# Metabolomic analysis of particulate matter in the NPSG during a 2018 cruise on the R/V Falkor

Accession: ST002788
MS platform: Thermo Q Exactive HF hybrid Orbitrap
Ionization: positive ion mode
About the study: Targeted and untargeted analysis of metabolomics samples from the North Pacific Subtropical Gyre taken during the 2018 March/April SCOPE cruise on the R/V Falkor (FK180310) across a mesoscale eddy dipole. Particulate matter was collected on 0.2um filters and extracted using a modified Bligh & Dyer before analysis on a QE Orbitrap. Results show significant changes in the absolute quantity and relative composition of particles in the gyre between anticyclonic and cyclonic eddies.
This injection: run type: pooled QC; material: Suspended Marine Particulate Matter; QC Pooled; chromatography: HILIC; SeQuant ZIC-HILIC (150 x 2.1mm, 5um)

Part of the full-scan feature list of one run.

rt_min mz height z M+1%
4.35 85.077 4.3e5 - -
4.35 112.087 2.6e5 - -
4.35 102.067 2.4e5 - -
4.82 154.053 5.4e5 - -
4.84 139.058 6.9e5 - -
4.84 181.102 2.6e5 - -
4.88 111.092 4.5e5 - -
5.11 292.014 2.7e5 - -
5.11 166.086 2.6e5 - -
5.19 121.101 3.0e5 - -
5.20 130.159 5.1e5 1 8
5.23 111.092 1.2e6 - -
5.23 87.092 9.8e5 - -
5.23 84.056 9.2e5 - -
5.23 101.071 7.9e5 - -
5.23 85.077 7.1e5 - -
5.23 112.087 6.0e5 - -
5.23 128.082 5.8e5 - -
5.23 102.067 5.6e5 - -
5.23 97.077 5.2e5 - -
5.23 122.072 4.3e5 - -
5.23 151.098 4.2e5 - -
5.23 140.082 4.1e5 - -
5.23 154.098 3.5e5 - -
5.23 150.103 2.8e5 - -
5.23 109.076 2.7e5 - -
5.23 127.087 2.6e5 - -
5.23 113.071 2.5e5 - -
5.34 276.196 3.1e5 - -
5.51 137.046 1.0e6 - -
5.55 90.092 6.4e5 - -
5.61 92.037 1.1e6 - -
5.65 336.202 2.9e5 - -
5.78 144.102 1.4e6 1 7
5.87 132.102 2.5e6 1 7
6.00 151.144 1.3e6 1 8
6.04 76.076 3.6e7 1 0
6.04 77.080 1.3e6 1 6
6.07 401.125 9.6e5 - -
6.07 127.073 7.5e5 - -
